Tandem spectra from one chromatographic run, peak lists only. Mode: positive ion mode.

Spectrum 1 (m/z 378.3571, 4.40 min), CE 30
large, 40-100%:
368.8267, 279.7779, 259.7159, 240.2590, 187.7944, 119.0314, 89.0600

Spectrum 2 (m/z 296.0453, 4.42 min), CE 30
large, 40-100%:
268.7935, 264.3195, 184.9622, 75.0787

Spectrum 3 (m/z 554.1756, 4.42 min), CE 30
large, 40-100%:
549.4929, 542.5009, 495.7117, 381.2180, 354.8671, 243.7511, 223.0640, 210.2686, 210.2329, 161.8150, 144.9685, 89.0601, 80.1146, 64.9144

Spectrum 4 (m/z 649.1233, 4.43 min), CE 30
large, 40-100%:
211.1752
medium, 10-40%:
242.0738, 211.1623
small, 0-10%:
463.0520, 456.9765, 298.8525, 249.7849, 103.1370, 68.0591

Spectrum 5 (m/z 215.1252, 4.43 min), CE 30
large, 40-100%:
215.1251, 211.9550
medium, 10-40%:
211.9693, 211.9454
small, 0-10%:
86.9635

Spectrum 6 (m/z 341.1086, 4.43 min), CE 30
large, 40-100%:
299.0613, 211.9584, 211.9391
medium, 10-40%:
322.9506, 314.6785, 229.8962, 211.9766, 117.8864

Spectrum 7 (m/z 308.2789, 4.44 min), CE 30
large, 40-100%:
285.0099, 177.0078, 128.9060, 114.0381, 89.0599
medium, 10-40%:
226.8182, 83.0886

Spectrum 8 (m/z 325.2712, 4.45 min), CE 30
large, 40-100%:
210.0553
medium, 10-40%:
325.2710, 210.0685
small, 0-10%:
278.8125, 210.0804, 159.1920, 155.8207, 154.8874, 76.9434

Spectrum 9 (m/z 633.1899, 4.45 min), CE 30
large, 40-100%:
628.5128, 512.1486, 350.6711, 306.1030, 250.1806, 215.1268, 134.9906, 122.9862, 77.8770

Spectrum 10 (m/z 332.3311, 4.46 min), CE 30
large, 40-100%:
332.3297, 149.0595
medium, 10-40%:
252.9491, 231.9875, 212.0962, 212.0779, 212.0597, 88.0714
small, 0-10%:
312.7539, 238.1369, 131.9998, 98.9664, 91.0544, 54.9873

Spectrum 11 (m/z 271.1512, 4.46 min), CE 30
large, 40-100%:
271.1512
medium, 10-40%:
229.1049, 211.0939
small, 0-10%:
260.8363, 234.1561, 213.9222, 163.9952, 76.8977

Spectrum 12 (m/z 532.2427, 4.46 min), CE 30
large, 40-100%:
456.0623, 294.3051, 161.9476, 124.8390

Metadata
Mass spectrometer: Thermo Q Exactive HF-X Orbitrap
Run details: run type: pooled QC; method: reversed phase C30, polarity switching; material: Blood (plasma); chromatography: Reversed phase; Thermo Accucore C30 (150 x 2.1 mm, 2.6 µm); sec fraction: QC Pool; sample source: Plasma VLDL Fraction
Dataset: Lipidomics characterization from plasma VLDL fractions isolated from human PNPLA3 wild type and human PNPLA3(I148M) knock in mice.
